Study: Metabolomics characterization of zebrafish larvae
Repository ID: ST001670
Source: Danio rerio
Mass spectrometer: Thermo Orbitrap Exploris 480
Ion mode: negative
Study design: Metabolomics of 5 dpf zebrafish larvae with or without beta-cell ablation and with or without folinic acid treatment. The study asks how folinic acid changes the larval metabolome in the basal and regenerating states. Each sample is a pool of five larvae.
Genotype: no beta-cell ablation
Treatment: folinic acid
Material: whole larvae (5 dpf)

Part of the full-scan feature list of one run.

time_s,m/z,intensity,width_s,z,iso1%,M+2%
622,121.030,2.4e5,6,-,-,-
622,83.025,2.4e5,11,-,-,-
622,112.986,2.1e5,5,-,-,-
622,75.009,1.4e5,18,-,-,-
625,85.004,5.5e5,10,-,-,-
625,98.025,1.1e5,6,-,-,-
628,121.030,2.2e5,3,-,-,-
628,103.015,1.6e5,4,-,-,-
630,116.929,3.0e5,18,-,-,-
630,102.020,1.0e5,19,-,-,-
630,74.025,6.0e4,23,-,-,-
631,119.035,3.5e5,11,-,-,-
631,112.986,2.1e5,8,-,-,-
631,120.032,2.0e5,13,-,-,-
631,88.004,1.2e5,11,-,-,-
631,78.959,7.3e4,57,-,-,-
631,86.025,6.3e4,5,-,-,-
634,75.009,1.5e5,4,-,-,-
637,112.986,3.6e5,5,-,-,-
637,94.981,2.5e5,29,-,-,-
637,166.984,2.2e5,45,-,-,-
637,235.116,1.4e5,11,-,-,-
637,243.062,1.0e5,41,-,-,-
637,124.002,3.7e5,5,-,-,-
637,126.965,2.8e5,61,-,-,-
637,152.109,2.2e5,8,-,-,-
637,131.083,1.8e5,21,-,-,-
637,174.947,1.6e5,39,-,-,-
637,137.028,1.4e5,37,-,-,-
637,227.101,1.3e5,9,-,-,-
637,99.006,1.2e5,49,-,-,-
637,74.025,8.3e4,78,-,-,-
637,314.930,7.9e4,46,1,16,-
637,213.086,6.1e4,11,-,-,-
638,112.986,4.1e5,5,-,-,-
638,119.017,1.2e5,40,-,-,-
638,78.959,7.6e4,43,-,-,-
638,85.030,6.1e4,100,-,-,-
639,127.001,5.6e5,70,-,-,-
639,85.004,4.8e5,3,-,-,-
639,142.975,1.8e5,28,-,-,-
639,505.988,9.6e4,39,-,-,-
640,104.043,1.7e5,8,-,-,-
640,221.031,6.4e4,35,-,-,-
641,85.004,5.2e5,4,-,-,-
641,179.038,3.1e5,51,-,-,-
641,115.040,1.5e5,29,-,-,-
641,103.015,1.4e5,53,-,-,-
642,271.999,6.6e4,23,-,-,-
642,121.030,3.1e5,4,-,-,-
642,252.988,8.4e4,23,-,-,-
643,101.024,1.7e5,18,-,-,-
643,87.009,1.0e5,59,-,-,-
644,102.020,9.5e4,130,-,-,-
644,174.954,9.5e4,48,-,-,-
644,94.981,2.5e5,8,-,-,-
644,187.120,1.2e5,11,-,-,-
644,156.001,1.1e5,72,-,-,-
645,179.056,1.1e5,31,-,-,-
646,121.029,3.9e5,6,-,-,-
646,140.986,2.4e5,76,-,-,-
646,270.003,1.6e5,24,-,-,-
646,117.046,1.4e5,25,-,-,-
647,112.986,4.0e5,7,-,-,-
647,183.113,2.3e5,12,-,-,-
647,255.108,1.1e5,14,-,-,-
647,133.014,4.3e5,39,-,-,-
647,265.075,1.9e5,46,-,-,-
647,256.961,5.6e4,38,-,-,-
648,85.004,5.5e5,5,-,-,-
648,196.994,3.6e5,45,-,-,-
649,165.041,6.9e4,46,-,-,-
650,161.046,8.8e4,207,-,-,-
651,85.004,5.7e5,8,-,-,-
651,232.925,2.0e5,46,-,-,-
651,227.005,1.4e5,46,-,-,-
651,173.958,1.4e5,46,-,-,-
651,83.025,1.2e5,16,-,-,-
651,147.030,1.0e5,37,-,-,-
651,129.019,5.7e4,40,-,-,-
652,89.024,1.6e5,33,-,-,-
654,157.123,8.4e4,107,-,-,-
654,136.991,5.6e4,37,-,-,-
655,112.986,4.0e5,6,-,-,-
656,232.979,2.9e5,46,-,-,-
656,101.024,1.6e5,4,-,-,-
656,218.964,7.9e4,48,-,-,-
658,120.032,2.2e5,15,-,-,-
658,94.981,2.2e5,6,-,-,-
658,71.014,5.5e4,131,-,-,-
659,101.024,1.7e5,5,-,-,-
659,85.004,5.1e5,3,-,-,-
659,151.040,7.5e4,88,-,-,-
661,191.020,3.7e5,45,-,-,-
661,182.032,7.8e4,46,-,-,-
661,116.929,5.0e5,4,-,-,-
661,226.996,7.5e4,52,-,-,-
661,250.982,6.8e4,41,-,-,-
664,85.004,5.5e5,5,-,-,-
664,129.056,9.0e4,61,-,-,-
666,286.912,5.8e4,51,-,-,-
666,185.028,4.0e5,80,-,-,-
667,208.935,2.2e5,50,-,-,-
667,210.932,8.3e4,71,-,-,-
668,112.986,3.5e5,10,-,-,-
670,237.952,6.9e4,40,-,-,-
671,116.929,6.2e5,12,-,-,-
672,117.046,1.3e5,26,-,-,-
673,94.981,1.9e5,9,-,-,-
676,115.040,1.5e5,48,-,-,-
678,75.009,1.4e5,21,-,-,-
679,116.929,5.9e5,7,-,-,-
679,112.986,3.3e5,6,-,-,-
680,97.041,8.7e4,72,-,-,-
681,96.970,6.1e5,24,-,-,-
681,121.029,3.6e5,12,-,-,-
681,112.015,5.7e4,67,-,-,-
682,120.032,2.4e5,21,-,-,-
682,105.019,1.2e5,55,-,-,-
682,116.929,5.2e5,4,-,-,-
682,94.981,1.8e5,4,-,-,-
683,83.025,1.2e5,25,-,-,-
685,85.004,5.5e5,10,1,3,-
686,112.986,3.7e5,5,-,-,-
686,94.981,1.8e5,19,-,-,-
689,85.004,4.8e5,3,-,-,-
689,75.009,1.4e5,11,-,-,-
689,98.025,1.1e5,4,-,-,-
690,121.016,6.4e4,12,-,-,-
691,117.046,1.2e5,28,1,14,-
692,112.986,4.0e5,7,-,-,-
692,124.002,2.2e5,22,-,-,-
693,120.032,2.3e5,18,-,-,-
696,101.024,1.6e5,14,-,-,-
696,85.004,5.6e5,14,-,-,-
696,643.089,5.9e4,184,-,-,-
697,121.029,3.4e5,18,-,-,-
698,112.986,3.5e5,6,-,-,-
698,195.906,3.1e5,92,-,-,-
698,117.929,9.4e4,75,-,-,-
700,182.989,1.3e5,91,-,-,-
701,162.982,9.0e4,146,-,-,-
702,202.091,6.2e4,14,-,-,-
704,120.032,2.0e5,7,-,-,-
704,89.024,1.5e5,50,-,-,-
705,112.052,1.3e5,59,-,-,-
706,112.986,3.8e5,8,-,-,-
706,99.009,6.2e4,48,-,-,-
708,75.009,1.2e5,90,-,-,-
708,274.880,6.3e4,32,-,-,-
709,101.024,1.7e5,12,-,-,-
710,96.970,4.8e5,6,-,-,-
710,112.986,3.4e5,6,-,-,-
711,350.860,6.0e4,9,1,22,-
714,236.953,4.5e5,35,-,-,-
714,272.883,4.5e5,35,-,-,-
714,273.883,9.2e4,67,-,-,-
714,120.032,2.2e5,16,-,-,-
715,97.041,8.5e4,9,-,-,-
719,192.911,9.9e4,91,-,-,-
721,121.029,3.9e5,21,-,-,-
721,89.024,1.8e5,62,-,-,-
721,101.024,1.7e5,8,-,-,-
721,103.043,7.1e4,9,-,-,-
722,112.052,1.2e5,66,-,-,-
722,105.019,1.1e5,34,-,-,-
722,88.004,9.9e4,99,-,-,-
722,74.025,7.5e4,62,-,-,-
722,196.903,1.0e5,46,-,-,-
724,202.091,5.5e4,24,-,-,-
725,96.976,5.7e4,31,-,-,-
726,78.959,6.3e4,49,-,-,-
727,147.030,6.9e4,28,-,-,-
728,85.004,6.1e5,5,1,3,-
728,124.002,2.6e5,15,-,-,-
728,101.024,1.5e5,4,1,8,-
728,96.970,5.4e5,14,-,-,-
728,223.020,1.0e5,138,-,-,-
729,112.986,3.2e5,8,-,-,-
729,104.043,2.1e5,136,-,-,-
730,98.972,9.2e4,20,-,-,-
731,127.001,5.4e5,35,-,-,-
731,85.004,5.2e5,13,-,-,-
731,120.032,2.5e5,11,-,-,-
731,105.019,1.3e5,22,-,-,-
731,215.960,9.6e4,33,-,-,-
731,151.040,6.8e4,63,-,-,-
731,121.029,3.3e5,6,-,-,-
731,101.024,1.9e5,5,-,-,-
731,143.071,6.6e4,144,-,-,-
735,101.024,1.7e5,9,-,-,-
736,185.043,7.7e4,65,-,-,-
736,305.023,6.8e4,56,-,-,-
738,116.929,3.5e5,6,-,-,-
739,176.936,2.4e5,58,-,-,-
739,124.002,2.0e5,30,-,-,-
740,87.009,9.6e4,82,-,-,-
741,99.009,5.7e4,49,-,-,-
745,299.006,6.6e4,59,-,-,-
746,127.001,5.0e5,39,-,-,-
746,101.024,1.8e5,10,-,-,-
749,112.986,2.9e5,4,-,-,-
749,121.029,3.5e5,37,-,-,-
750,96.970,4.9e5,7,-,-,-
750,115.040,1.5e5,68,-,-,-
751,116.929,3.7e5,13,-,-,-
751,117.046,1.1e5,37,-,-,-
754,112.986,2.9e5,7,-,-,-
755,162.893,3.2e5,43,-,-,-
756,316.847,5.5e4,37,-,-,-
757,143.916,2.4e5,33,-,-,-
757,96.970,4.3e5,8,-,-,-
757,159.894,2.2e5,42,-,-,-
759,85.004,2.9e5,10,-,-,-
761,112.986,3.0e5,9,-,-,-
762,143.916,2.6e5,5,-,-,-
763,237.871,6.0e5,41,-,-,-
763,234.872,5.7e5,37,-,-,-
763,239.871,4.0e5,38,-,-,-
763,242.873,3.6e5,39,-,-,-
763,236.870,3.6e5,41,-,-,-
763,156.895,2.0e5,42,-,-,-
763,158.893,1.4e5,40,-,-,-
763,161.894,1.4e5,42,-,-,-
763,164.895,1.4e5,42,-,-,-
763,232.976,1.0e5,30,-,-,-
763,174.992,7.1e4,56,-,-,-
765,185.963,1.4e5,53,-,-,-
766,112.986,3.1e5,7,-,-,-
768,126.965,3.2e5,96,-,-,-
768,120.032,2.6e5,39,-,-,-
770,218.006,1.1e5,53,-,-,-
771,184.010,5.8e5,39,1,14,16
771,187.010,4.6e5,32,-,-,-
771,96.970,4.5e5,12,-,-,-
771,202.987,4.1e5,53,-,-,-
771,160.893,2.5e5,42,-,-,-
771,158.939,2.2e5,30,-,-,-
771,273.891,1.8e5,20,-,-,-
771,94.981,1.3e5,37,-,-,-
771,283.029,9.3e4,29,-,-,-
771,318.848,6.8e4,39,-,-,-
771,315.938,5.5e4,14,-,-,-
771,112.986,3.0e5,10,-,-,-
771,105.019,1.3e5,34,-,-,-
771,236.992,1.2e5,21,-,-,-
771,93.021,1.2e5,56,-,-,-
771,234.976,5.8e4,55,-,-,-
771,146.025,5.5e4,145,-,-,-
772,143.916,3.1e5,12,-,-,-
772,101.024,1.8e5,27,-,-,-
772,202.091,6.7e4,14,-,-,-
773,135.045,7.4e4,145,-,-,-
774,192.911,1.0e5,28,-,-,-
775,117.929,9.5e4,18,-,-,-
775,188.011,5.7e4,25,-,-,-
776,116.929,6.2e5,7,-,-,-
776,85.004,3.0e5,9,-,-,-
776,255.233,2.6e5,145,-,-,-
776,140.986,1.9e5,22,-,-,-
776,283.264,1.4e5,144,-,-,-
776,169.995,1.2e5,40,-,-,-
776,157.087,1.2e5,144,-,-,-
776,172.994,6.6e4,29,-,-,-
776,203.030,5.6e4,20,-,-,-
777,129.056,8.6e4,84,-,-,-
779,195.906,2.8e5,31,-,-,-
779,171.103,1.1e5,59,-,-,-
785,126.965,2.8e5,6,-,-,-
791,80.002,5.8e4,12,-,-,-
796,126.965,2.8e5,8,-,-,-
796,80.002,7.5e4,3,-,-,-
801,147.959,1.2e5,172,-,-,-
811,126.965,2.7e5,14,-,-,-
811,120.032,2.3e5,11,-,-,-
811,80.002,8.5e4,21,-,-,-
816,126.965,2.3e5,8,-,-,-
816,120.032,2.2e5,13,-,-,-
826,126.965,2.4e5,7,-,-,-
831,126.965,2.6e5,9,-,-,-
831,120.032,2.3e5,12,-,-,-
831,80.002,7.0e4,25,-,-,-
839,120.032,1.7e5,6,-,-,-
839,93.021,8.0e4,10,-,-,-
842,126.965,1.8e5,7,-,-,-
850,120.032,2.3e5,3,-,-,-
851,126.965,2.2e5,4,-,-,-
851,93.021,1.2e5,8,-,-,-
851,80.002,7.2e4,19,-,-,-
854,126.965,1.9e5,10,-,-,-
854,120.032,1.7e5,3,-,-,-
858,120.032,1.7e5,5,-,-,-
861,120.032,2.0e5,5,-,-,-
866,120.032,1.7e5,4,-,-,-
866,93.021,9.4e4,6,-,-,-
871,120.032,2.6e5,25,-,-,-
871,126.965,2.5e5,19,-,-,-
871,80.002,8.9e4,14,-,-,-
871,121.016,6.5e4,69,-,-,-
881,93.021,1.1e5,14,-,-,-
898,126.965,2.1e5,11,-,-,-
898,93.021,8.7e4,23,-,-,-
898,120.032,1.8e5,11,-,-,-
900,80.002,5.6e4,5,-,-,-
903,126.965,2.2e5,6,-,-,-
906,80.002,5.8e4,9,-,-,-
909,120.032,1.6e5,8,-,-,-
909,126.965,2.2e5,6,-,-,-
910,93.021,7.8e4,8,-,-,-
916,126.965,2.6e5,9,-,-,-
916,120.032,2.2e5,20,-,-,-
916,93.021,1.1e5,7,-,-,-
916,80.002,6.4e4,13,-,-,-
925,126.965,2.5e5,3,-,-,-
926,80.002,5.7e4,6,-,-,-
928,126.965,2.1e5,4,-,-,-
932,126.965,2.4e5,3,-,-,-
937,120.032,1.7e5,9,-,-,-
937,93.021,7.7e4,8,-,-,-
938,126.965,2.5e5,10,-,-,-
941,80.002,5.7e4,4,-,-,-
944,120.032,1.7e5,8,-,-,-
951,126.965,2.7e5,5,-,-,-
951,120.032,2.1e5,18,-,-,-
966,121.016,5.5e4,34,-,-,-
970,126.965,3.2e5,16,-,-,-
971,120.032,2.3e5,14,-,-,-
976,126.965,3.4e5,7,-,-,-
976,93.021,1.1e5,8,1,6,-
976,80.002,6.8e4,11,-,-,-
984,120.032,1.6e5,5,-,-,-
996,126.965,3.1e5,13,-,-,-
1001,126.965,3.0e5,4,-,-,-
1001,120.032,2.4e5,13,-,-,-
1001,80.002,7.3e4,6,-,-,-
1006,126.965,3.3e5,14,-,-,-
